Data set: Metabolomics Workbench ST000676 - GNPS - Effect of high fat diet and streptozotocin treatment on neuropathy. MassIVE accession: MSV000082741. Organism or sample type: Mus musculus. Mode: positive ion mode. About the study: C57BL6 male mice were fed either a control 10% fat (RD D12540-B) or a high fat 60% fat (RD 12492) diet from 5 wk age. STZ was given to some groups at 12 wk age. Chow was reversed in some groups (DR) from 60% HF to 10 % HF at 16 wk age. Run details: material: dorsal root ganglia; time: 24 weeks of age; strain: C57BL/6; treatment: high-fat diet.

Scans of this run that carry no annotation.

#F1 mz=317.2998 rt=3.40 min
• 107.0495 — 17,
• 135.0791 — 27,
• 149.0962 — 4,
• 163.1118 — 100,
• 191.1424 — 3,
• 256.9668 — 5

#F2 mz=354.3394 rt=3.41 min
• 109.0997 — 3,
• 284.2898 — 4,
• 296.2924 — 3,
• 336.3620 — 100,
• 337.3225 — 12,
• 354.3373 — 57

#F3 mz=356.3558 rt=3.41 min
• 88.1156 — 3,
• 185.1291 — 4,
• 268.2641 — 10,
• 321.3149 — 7,
• 338.3416 — 19,
• 338.3788 — 100,
• 339.3254 — 54

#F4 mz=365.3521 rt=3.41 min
• 59.0633 — 1,
• 88.1145 — 1,
• 96.0792 — 1,
• 99.1155 — 1,
• 135.0844 — 1,
• 140.1408 — 1,
• 149.0236 — 1,
• 205.0901 — 1,
• 210.1602 — 1,
• 222.1154 — 1,
• 236.1409 — 1,
• 241.0607 — 2,
• 252.1996 — 3,
• 256.2646 — 1,
• 281.1223 — 1,
• 306.2845 — 2,
• 306.3215 — 3,
• 308.3294 — 17,
• 320.2916 — 5,
• 320.3157 — 1,
• 333.2762 — 1,
• 334.3112 — 8,
• 334.3342 — 1,
• 338.3490 — 1,
• 347.2706 — 1,
• 347.3224 — 2,
• 365.3506 — 100

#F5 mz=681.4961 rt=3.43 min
• 89.0638 — 1,
• 131.0718 — 1,
• 133.0837 — 2,
• 177.1106 — 2,
• 221.1282 — 1,
• 271.3150 — 1,
• 309.1905 — 1,
• 341.3420 — 2,
• 353.2218 — 1,
• 377.8013 — 1,
• 385.3616 — 1,
• 397.2428 — 1,
• 397.2894 — 2,
• 398.2943 — 2,
• 421.8206 — 1,
• 491.4368 — 1,
• 495.2599 — 2,
• 496.2593 — 1,
• 496.2813 — 2,
• 517.4449 — 1,
• 546.8499 — 1,
• 547.3335 — 1,
• 552.2314 — 1,
• 552.3289 — 2,
• 608.3856 — 2,
• 608.4193 — 1,
• 663.4343 — 1,
• 664.4611 — 14,
• 672.9777 — 12,
• 679.3144 — 1,
• 681.4927 — 100

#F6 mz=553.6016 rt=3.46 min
• 270.3143 — 100,
• 553.6064 — 16

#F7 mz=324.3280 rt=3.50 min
• 57.0727 — 1,
• 83.0747 — 1,
• 100.0767 — 2,
• 110.0629 — 1,
• 115.0806 — 1,
• 121.0302 — 1,
• 149.0228 — 19,
• 155.0763 — 1,
• 173.0827 — 1,
• 181.0627 — 1,
• 184.1008 — 1,
• 205.0851 — 8,
• 223.1100 — 2,
• 240.1602 — 1,
• 242.2495 — 2,
• 265.1645 — 1,
• 279.0932 — 2,
• 279.1608 — 17,
• 282.1790 — 1,
• 282.2753 — 1,
• 282.3188 — 1,
• 289.1738 — 2,
• 306.2738 — 1,
• 306.2887 — 1,
• 307.1878 — 2,
• 324.3262 — 100

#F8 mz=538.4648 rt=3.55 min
• 57.0793 — 1,
• 71.0844 — 1,
• 89.0584 — 2,
• 97.0999 — 1,
• 161.1229 — 1,
• 167.9928 — 1,
• 175.1285 — 1,
• 241.2418 — 1,
• 271.2637 — 10,
• 283.2656 — 2,
• 285.2724 — 2,
• 329.3056 — 14,
• 329.3262 — 2,
• 387.3309 — 3,
• 387.3542 — 5,
• 397.3353 — 8,
• 445.3860 — 2,
• 480.2412 — 5,
• 480.2860 — 1,
• 485.4283 — 3,
• 520.3539 — 3,
• 520.3746 — 5,
• 521.4429 — 31,
• 521.4686 — 5,
• 538.4688 — 100

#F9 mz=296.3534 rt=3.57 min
• 121.0276 — 3,
• 149.0227 — 100,
• 205.0852 — 18,
• 279.1575 — 20

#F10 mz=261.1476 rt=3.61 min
• 55.0291 — 4,
• 81.0735 — 10,
• 98.9761 — 100,
• 99.9801 — 16,
• 140.0019 — 23,
• 158.9943 — 27,
• 159.0295 — 7,
• 160.0114 — 28,
• 160.0302 — 58,
• 163.1037 — 14,
• 163.1223 — 10,
• 201.0653 — 15,
• 201.0893 — 15,
• 203.0676 — 31,
• 220.0932 — 24

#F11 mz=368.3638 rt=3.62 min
• 59.0622 — 100,
• 71.0644 — 5,
• 88.1129 — 35,
• 89.1146 — 17,
• 90.1170 — 9,
• 125.1287 — 4,
• 225.1283 — 4,
• 284.3047 — 6,
• 308.2953 — 4,
• 310.3097 — 15,
• 315.3110 — 4,
• 323.2299 — 4,
• 323.3060 — 4,
• 323.3235 — 8,
• 324.3316 — 6,
• 336.3268 — 5,
• 340.3549 — 11,
• 350.3377 — 12,
• 350.3756 — 18,
• 351.2184 — 17,
• 351.3164 — 4,
• 351.3425 — 8

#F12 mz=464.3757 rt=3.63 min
• 73.8779 — 1,
• 74.0976 — 27,
• 87.0459 — 2,
• 127.0901 — 1,
• 167.1559 — 1,
• 341.0283 — 2,
• 343.0213 — 1,
• 363.2379 — 1,
• 423.3162 — 2,
• 423.3367 — 6,
• 429.0944 — 4,
• 447.1091 — 3,
• 447.3741 — 2,
• 464.3827 — 100

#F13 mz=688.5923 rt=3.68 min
• 149.0225 — 7,
• 279.1573 — 4,
• 298.3101 — 5,
• 298.3457 — 100,
• 391.2830 — 18,
• 551.2820 — 3,
• 671.3459 — 5

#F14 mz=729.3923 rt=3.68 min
• 59.0610 — 4,
• 338.3414 — 13,
• 339.2973 — 3,
• 339.3376 — 4,
• 339.3896 — 7,
• 729.3907 — 100

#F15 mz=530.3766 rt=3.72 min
• 58.0682 — 2,
• 74.0982 — 8,
• 140.1467 — 5,
• 256.2654 — 1,
• 317.1080 — 2,
• 401.2207 — 2,
• 410.2818 — 1,
• 417.3035 — 1,
• 453.3047 — 1,
• 457.2757 — 1,
• 457.2851 — 3,
• 470.3208 — 1,
• 473.9207 — 8,
• 474.4203 — 6,
• 495.4436 — 2,
• 513.4009 — 2,
• 521.8632 — 2,
• 528.6569 — 1,
• 530.3759 — 100

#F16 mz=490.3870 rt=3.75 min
• 83.0906 — 1,
• 100.1119 — 39,
• 361.1882 — 9,
• 371.2262 — 5,
• 430.2454 — 13,
• 473.2956 — 31,
• 473.3202 — 3,
• 490.3942 — 100

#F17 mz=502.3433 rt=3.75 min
• 229.1418 — 7,
• 289.0879 — 3,
• 313.2721 — 8,
• 345.1585 — 12,
• 359.2032 — 5,
• 401.2238 — 54,
• 457.2880 — 84,
• 467.3749 — 25,
• 485.3613 — 13,
• 485.4006 — 6,
• 502.3450 — 100

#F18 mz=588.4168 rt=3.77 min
• 88.1100 — 6,
• 132.1153 — 2,
• 132.1377 — 41,
• 149.0266 — 1,
• 309.2773 — 4,
• 310.3381 — 3,
• 310.3459 — 6,
• 310.3538 — 11,
• 529.3254 — 9,
• 553.4423 — 13,
• 588.4206 — 100

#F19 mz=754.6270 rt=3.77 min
• 296.3260 — 3,
• 298.3088 — 3,
• 298.3461 — 100,
• 413.2594 — 4,
• 457.2695 — 7,
• 457.2969 — 6,
• 458.3020 — 7,
• 459.2770 — 5

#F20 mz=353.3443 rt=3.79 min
• 74.0978 — 4,
• 81.0700 — 4,
• 121.0966 — 3,
• 221.2246 — 3,
• 270.1055 — 3,
• 301.2862 — 6,
• 319.2990 — 30,
• 335.1753 — 3,
• 335.3160 — 5,
• 336.3271 — 100,
• 353.3465 — 19

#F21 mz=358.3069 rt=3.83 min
• 228.0852 — 1,
• 229.0433 — 2,
• 256.9650 — 8,
• 265.0631 — 2,
• 298.3044 — 1,
• 323.3212 — 2,
• 323.3394 — 2,
• 340.3521 — 2,
• 341.0923 — 32,
• 341.3060 — 1,
• 341.3377 — 2,
• 358.3048 — 100

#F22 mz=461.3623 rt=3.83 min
• 71.0605 — 9,
• 71.0872 — 3,
• 89.0613 — 7,
• 133.0854 — 14,
• 177.1159 — 6,
• 221.1357 — 7,
• 314.2886 — 3,
• 318.1971 — 14,
• 371.2224 — 2,
• 400.9250 — 5,
• 405.2564 — 2,
• 415.2421 — 2,
• 444.3445 — 12,
• 452.8493 — 67,
• 453.3550 — 3,
• 459.2571 — 5,
• 459.2901 — 3,
• 461.3609 — 100

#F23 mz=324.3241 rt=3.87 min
• 86.0970 — 1,
• 149.0228 — 7,
• 181.0590 — 1,
• 205.0802 — 4,
• 222.1014 — 1,
• 223.1052 — 1,
• 242.2454 — 1,
• 279.1568 — 3,
• 282.3121 — 1,
• 296.3174 — 1,
• 324.3237 — 100

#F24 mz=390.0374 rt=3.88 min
• 55.0582 — 4,
• 81.0727 — 9,
• 101.0547 — 29,
• 111.0406 — 17,
• 111.1147 — 6,
• 123.0801 — 9,
• 128.9552 — 6,
• 129.0575 — 31,
• 130.0563 — 9,
• 131.0699 — 27,
• 134.0968 — 9,
• 149.0208 — 38,
• 161.0963 — 3,
• 167.0449 — 14,
• 226.2550 — 13,
• 239.2360 — 12,
• 260.1927 — 4,
• 279.1495 — 13,
• 279.1707 — 4,
• 313.2827 — 14,
• 314.2979 — 5,
• 337.2993 — 5,
• 349.0535 — 36,
• 349.0783 — 15,
• 355.2351 — 25,
• 355.2512 — 50,
• 355.2723 — 10,
• 355.2890 — 25,
• 372.3248 — 100,
• 373.2145 — 31,
• 373.3085 — 14,
• 373.3302 — 64,
• 373.3446 — 15

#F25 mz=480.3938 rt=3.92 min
• 88.1123 — 52,
• 89.1151 — 19,
• 90.1186 — 4,
• 167.9951 — 12,
• 307.1841 — 2,
• 339.2859 — 2,
• 393.3641 — 2,
• 439.3298 — 4,
• 445.3657 — 4,
• 445.3973 — 5,
• 462.2384 — 3,
• 462.2663 — 3,
• 463.3843 — 6,
• 463.4151 — 4,
• 480.3998 — 100

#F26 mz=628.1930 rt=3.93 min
• 207.0312 — 7,
• 223.0622 — 25,
• 241.0741 — 4,
• 266.9993 — 19,
• 281.0504 — 23,
• 297.0832 — 7,
• 341.0188 — 17,
• 355.0703 — 87,
• 371.0992 — 100,
• 389.1130 — 4,
• 429.0891 — 15,
• 445.1181 — 27,
• 593.1551 — 9,
• 611.1667 — 6,
• 628.1960 — 85

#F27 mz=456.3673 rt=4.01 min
• 81.0702 — 4,
• 85.1045 — 3,
• 123.1151 — 6,
• 125.1340 — 3,
• 127.0776 — 6,
• 151.0746 — 3,
• 153.0901 — 3,
• 177.1612 — 4,
• 249.2255 — 3,
• 284.3298 — 19,
• 287.2286 — 3,
• 295.2057 — 3,
• 315.3020 — 15,
• 315.3176 — 5,
• 317.3157 — 6,
• 333.3152 — 34,
• 335.3300 — 8,
• 335.3509 — 3,
• 343.2857 — 4,
• 351.3286 — 58,
• 361.3133 — 13,
• 379.3203 — 12,
• 395.3411 — 6,
• 396.2958 — 8,
• 407.3435 — 8,
• 415.2713 — 34,
• 421.2568 — 4,
• 421.3272 — 11,
• 421.4220 — 4,
• 439.3404 — 100,
• 456.3737 — 51

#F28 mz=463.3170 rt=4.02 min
• 59.0594 — 1,
• 88.1133 — 3,
• 243.1751 — 1,
• 245.2010 — 2,
• 278.1329 — 1,
• 284.3234 — 3,
• 301.1416 — 2,
• 342.0207 — 2,
• 351.2190 — 1,
• 376.3335 — 4,
• 380.2423 — 1,
• 403.0084 — 1,
• 403.2437 — 1,
• 430.0934 — 4,
• 445.3766 — 3,
• 445.4149 — 1,
• 446.1346 — 2,
• 463.3165 — 100

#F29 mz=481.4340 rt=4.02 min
• 58.0675 — 4,
• 88.1101 — 8,
• 140.1417 — 7,
• 167.9903 — 6,
• 167.9973 — 2,
• 284.3291 — 28,
• 285.3169 — 4,
• 285.3391 — 23,
• 317.0564 — 4,
• 368.3344 — 5,
• 413.2706 — 12,
• 417.2902 — 2,
• 425.3747 — 22,
• 425.8712 — 5,
• 439.3026 — 3,
• 446.3164 — 5,
• 459.3221 — 16,
• 463.2605 — 9,
• 463.4521 — 18,
• 463.4777 — 5,
• 481.4393 — 100

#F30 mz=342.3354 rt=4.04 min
• 269.2536 — 3,
• 301.1424 — 100,
• 325.3115 — 20,
• 342.3388 — 15
